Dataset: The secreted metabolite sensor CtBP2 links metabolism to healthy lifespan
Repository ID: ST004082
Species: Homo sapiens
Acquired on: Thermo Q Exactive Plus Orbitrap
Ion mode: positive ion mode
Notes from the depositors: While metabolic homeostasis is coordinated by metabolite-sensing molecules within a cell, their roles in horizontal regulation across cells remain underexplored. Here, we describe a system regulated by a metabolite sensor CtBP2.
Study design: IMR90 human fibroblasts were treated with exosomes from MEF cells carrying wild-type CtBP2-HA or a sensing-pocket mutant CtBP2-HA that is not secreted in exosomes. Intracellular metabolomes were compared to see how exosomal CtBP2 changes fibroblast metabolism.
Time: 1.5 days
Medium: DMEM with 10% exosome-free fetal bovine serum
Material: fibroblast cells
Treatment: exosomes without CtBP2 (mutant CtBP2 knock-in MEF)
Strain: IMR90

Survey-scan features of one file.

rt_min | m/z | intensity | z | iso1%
4.07 | 153.007 | 4.7e5 | - | -
4.07 | 116.986 | 2.8e5 | - | -
4.08 | 165.007 | 6.0e5 | 1 | 3
4.08 | 146.996 | 3.6e5 | - | -
4.08 | 167.022 | 3.5e5 | - | -
4.08 | 162.991 | 2.3e5 | - | -
4.08 | 194.981 | 1.9e5 | - | -
4.08 | 209.033 | 1.8e5 | - | -
4.09 | 65.060 | 3.1e5 | - | -
4.09 | 150.969 | 2.2e5 | 1 | 3
4.26 | 622.029 | 9.0e5 | - | -
4.29 | 681.076 | 3.8e5 | 1 | 13
4.30 | 226.951 | 1.8e6 | - | -
4.30 | 90.977 | 1.7e6 | - | -
4.31 | 644.011 | 4.4e5 | 1 | 13
4.35 | 659.984 | 3.7e5 | - | -
4.37 | 119.019 | 2.8e7 | 1 | 11
4.37 | 102.009 | 9.9e5 | 1 | 5
4.37 | 106.004 | 9.7e5 | 1 | 8
4.37 | 134.995 | 5.9e5 | - | -
4.37 | 128.019 | 5.7e5 | 1 | 3
4.37 | 133.999 | 5.3e5 | 1 | 9
4.37 | 149.011 | 4.1e5 | - | -
4.37 | 148.014 | 3.4e5 | 1 | 10
4.37 | 142.035 | 3.2e5 | 1 | 3
4.37 | 200.972 | 2.9e5 | - | -
4.37 | 214.988 | 2.4e5 | - | -
4.38 | 105.003 | 4.4e6 | 1 | 2
4.38 | 232.999 | 2.4e6 | 1 | 3
4.38 | 218.983 | 1.8e6 | 1 | 2
4.38 | 151.009 | 1.8e6 | 1 | 2
4.38 | 123.014 | 1.4e6 | 1 | 1
4.38 | 135.032 | 1.0e6 | - | -
4.38 | 134.035 | 9.9e5 | 1 | 9
4.38 | 68.982 | 8.9e5 | 1 | 11
4.38 | 234.000 | 5.3e5 | 1 | 10
4.38 | 219.984 | 4.6e5 | 1 | 3
4.38 | 88.990 | 4.4e5 | - | -
4.38 | 87.993 | 3.9e5 | 1 | 6
4.38 | 152.009 | 2.3e5 | 1 | 15
4.38 | 332.963 | 1.9e5 | 1 | 31
4.38 | 124.014 | 1.5e5 | 1 | 14
4.39 | 119.019 | 2.4e7 | 1 | 0
4.39 | 137.029 | 8.3e6 | 1 | 0
4.39 | 165.024 | 3.2e6 | 1 | 3
4.39 | 247.015 | 1.5e6 | 1 | 3
4.39 | 138.031 | 1.0e6 | 1 | 11
4.39 | 153.043 | 9.7e5 | 1 | 3
4.39 | 152.046 | 8.7e5 | 1 | 12
4.39 | 149.029 | 5.9e5 | 1 | 4
4.39 | 102.009 | 5.7e5 | 1 | 10
4.39 | 131.019 | 4.4e5 | 1 | 4
4.39 | 166.025 | 3.5e5 | 1 | 17
4.39 | 248.015 | 3.2e5 | - | -
4.39 | 179.040 | 2.5e5 | 1 | 3
4.39 | 152.048 | 2.4e5 | - | -
4.40 | 65.060 | 4.2e5 | 1 | 2
4.41 | 622.029 | 1.0e6 | 1 | 14
4.41 | 138.030 | 8.4e5 | 1 | 13
4.41 | 134.037 | 4.9e5 | 1 | 19
4.41 | 106.004 | 1.8e5 | - | -
4.42 | 137.029 | 3.2e6 | - | -
4.44 | 659.985 | 5.2e5 | 1 | 11
4.45 | 123.014 | 3.8e5 | - | -
4.56 | 158.963 | 1.7e5 | - | -
4.60 | 137.029 | 4.0e5 | - | -
4.60 | 119.019 | 1.5e5 | - | -
4.72 | 162.132 | 2.5e5 | 1 | 7
4.75 | 659.984 | 3.3e5 | 1 | 12
4.97 | 62.060 | 2.2e5 | - | -
4.98 | 683.080 | 2.3e5 | 1 | 16
5.11 | 265.111 | 8.2e5 | 1 | 27
5.12 | 137.029 | 2.1e5 | 1 | 11
5.12 | 150.969 | 2.1e5 | 1 | 2
5.14 | 298.187 | 1.9e5 | 1 | 15
5.14 | 149.597 | 1.5e5 | - | -
5.23 | 659.984 | 3.2e5 | - | -
5.32 | 123.594 | 1.0e6 | - | -
5.32 | 246.181 | 3.2e5 | 1 | 10
5.32 | 218.150 | 1.5e5 | 1 | 9
5.37 | 104.107 | 1.0e7 | 1 | 6
5.37 | 104.107 | 1.1e7 | 1 | 6
5.37 | 148.116 | 2.0e6 | 1 | 2
5.37 | 130.086 | 1.8e6 | 1 | 6
5.37 | 84.081 | 7.9e5 | 1 | 4
5.37 | 207.206 | 3.1e5 | - | -
5.37 | 147.110 | 2.1e5 | - | -
5.37 | 147.109 | 2.1e5 | - | -
5.38 | 293.218 | 6.4e5 | 1 | 13
5.39 | 65.060 | 3.3e5 | 1 | 3
5.49 | 659.984 | 3.1e5 | 1 | 12
5.54 | 175.117 | 2.5e5 | - | -
5.56 | 175.119 | 2.5e7 | 1 | 0
5.56 | 176.122 | 1.6e6 | 1 | 0
5.56 | 176.116 | 3.6e5 | 1 | 5
5.56 | 349.230 | 2.3e5 | 1 | 14
5.57 | 200.076 | 1.5e6 | 2 | 15
5.57 | 399.144 | 1.1e6 | 1 | 16
5.57 | 298.096 | 3.0e5 | 1 | 10
5.57 | 102.055 | 1.8e5 | 1 | 4
5.62 | 189.160 | 3.6e5 | 1 | 8
5.69 | 130.602 | 1.7e5 | - | -
5.69 | 343.144 | 2.8e5 | 2 | 28
5.70 | 157.080 | 4.9e5 | - | -
5.70 | 227.125 | 2.9e5 | - | -
5.71 | 114.066 | 1.3e6 | 1 | 5
5.71 | 269.135 | 4.1e5 | - | -
5.71 | 100.087 | 1.7e5 | - | -
5.71 | 116.082 | 1.5e5 | - | -
5.72 | 156.076 | 3.4e7 | 1 | 0
5.72 | 157.080 | 2.2e6 | 1 | 5
5.72 | 110.071 | 9.9e5 | 1 | 5
5.72 | 311.146 | 9.8e5 | 1 | 12
5.72 | 157.073 | 3.6e5 | 1 | 6
5.72 | 90.055 | 1.9e5 | - | -
5.73 | 65.060 | 3.9e5 | 1 | 3
5.73 | 139.086 | 2.2e5 | - | -
5.75 | 137.071 | 1.4e7 | 1 | 0
5.75 | 90.055 | 2.2e6 | 1 | 3
5.75 | 138.074 | 7.6e5 | 1 | 4
5.75 | 254.149 | 1.6e5 | 1 | 12
5.75 | 139.086 | 6.7e6 | 1 | 7
5.75 | 112.112 | 5.5e5 | 1 | 6
5.75 | 273.134 | 2.2e5 | 1 | 15
5.75 | 142.105 | 1.9e5 | 1 | 5
5.75 | 122.060 | 1.7e5 | 1 | 9
5.76 | 139.086 | 6.9e6 | 1 | 7
5.76 | 143.118 | 2.9e6 | 1 | 7
5.76 | 114.128 | 8.9e5 | 1 | 5
5.76 | 112.112 | 5.8e5 | 1 | 6
5.76 | 130.122 | 2.6e5 | 1 | 8
5.76 | 145.133 | 2.3e5 | 1 | 7
5.76 | 128.107 | 2.0e5 | 1 | 8
5.77 | 141.102 | 1.9e6 | 1 | 0
5.79 | 139.086 | 7.3e5 | - | -
5.81 | 144.605 | 3.2e5 | - | -
5.81 | 262.139 | 2.3e5 | 1 | 9
5.81 | 659.984 | 1.8e5 | 1 | 13
5.82 | 150.969 | 3.5e5 | 1 | 2
5.88 | 170.092 | 3.6e5 | 1 | 7
5.94 | 115.086 | 2.9e5 | 1 | 5
5.99 | 106.086 | 1.2e6 | 1 | 0
5.99 | 203.150 | 1.6e5 | 1 | 8
6.02 | 104.071 | 2.2e6 | 1 | 0
6.02 | 725.091 | 1.6e5 | 1 | 19
6.02 | 120.102 | 1.6e5 | 1 | 5
6.03 | 104.071 | 1.6e6 | 1 | 0
6.11 | 188.115 | 2.5e5 | 2 | 30
6.15 | 659.984 | 1.8e5 | 1 | 12
6.17 | 118.122 | 2.1e5 | 1 | 7
6.26 | 118.086 | 2.3e5 | - | -
6.33 | 146.117 | 1.2e6 | 1 | 6
6.37 | 198.602 | 1.9e5 | 2 | 16
6.43 | 243.183 | 5.3e5 | 2 | 27
6.45 | 122.081 | 1.8e5 | - | -
6.49 | 122.081 | 5.5e5 | 1 | 17
6.52 | 76.039 | 2.5e7 | 1 | 0
6.52 | 131.118 | 2.0e5 | - | -
6.52 | 76.039 | 3.1e7 | 1 | 0
6.52 | 151.071 | 1.0e6 | 1 | 4
6.52 | 77.042 | 7.2e5 | - | -
6.54 | 76.039 | 2.1e7 | 1 | 0
6.55 | 76.039 | 1.7e7 | - | -
6.56 | 622.028 | 1.2e6 | 1 | 12
6.57 | 162.112 | 2.4e5 | - | -
6.62 | 163.116 | 2.4e5 | 1 | 3
6.65 | 646.626 | 1.7e5 | - | -
6.65 | 565.924 | 1.6e5 | - | -
6.70 | 227.605 | 1.7e5 | 2 | 17
6.71 | 170.081 | 2.1e5 | - | -
6.72 | 770.732 | 2.5e5 | 1 | 5
6.72 | 770.565 | 1.8e5 | 3 | 119
6.74 | 170.081 | 9.8e5 | 1 | 8
6.76 | 163.084 | 2.0e5 | - | -
6.76 | 145.576 | 2.0e5 | - | -
6.78 | 325.160 | 4.3e6 | 1 | 13
6.78 | 163.107 | 2.5e5 | 1 | 6
6.78 | 163.585 | 2.4e5 | 2 | 10
6.79 | 144.138 | 1.9e5 | 1 | 9
6.83 | 129.066 | 1.9e5 | - | -
6.83 | 193.068 | 1.5e5 | - | -
6.84 | 272.621 | 5.5e5 | 2 | 21
6.85 | 129.066 | 1.4e6 | 1 | 6
6.85 | 193.068 | 1.3e6 | 2 | 16
6.85 | 385.128 | 3.7e5 | 1 | 13
6.85 | 168.065 | 2.1e5 | 1 | 9
6.91 | 132.076 | 3.0e7 | 1 | 0
6.92 | 133.080 | 1.3e6 | 1 | 2
6.92 | 263.146 | 1.0e6 | 1 | 7
6.92 | 133.073 | 3.1e5 | 1 | 5
6.92 | 823.594 | 2.1e5 | 1 | 4
6.93 | 132.077 | 2.4e7 | 1 | 0
6.93 | 710.077 | 2.2e5 | - | -
6.93 | 709.933 | 2.2e5 | - | -
6.93 | 709.790 | 1.7e5 | 1 | 9
6.93 | 823.427 | 1.5e5 | 3 | 83
6.94 | 65.060 | 4.1e5 | 1 | 3
6.94 | 828.088 | 3.5e5 | 1 | 6
6.94 | 828.422 | 2.3e5 | - | -
6.94 | 827.921 | 2.3e5 | 3 | 130
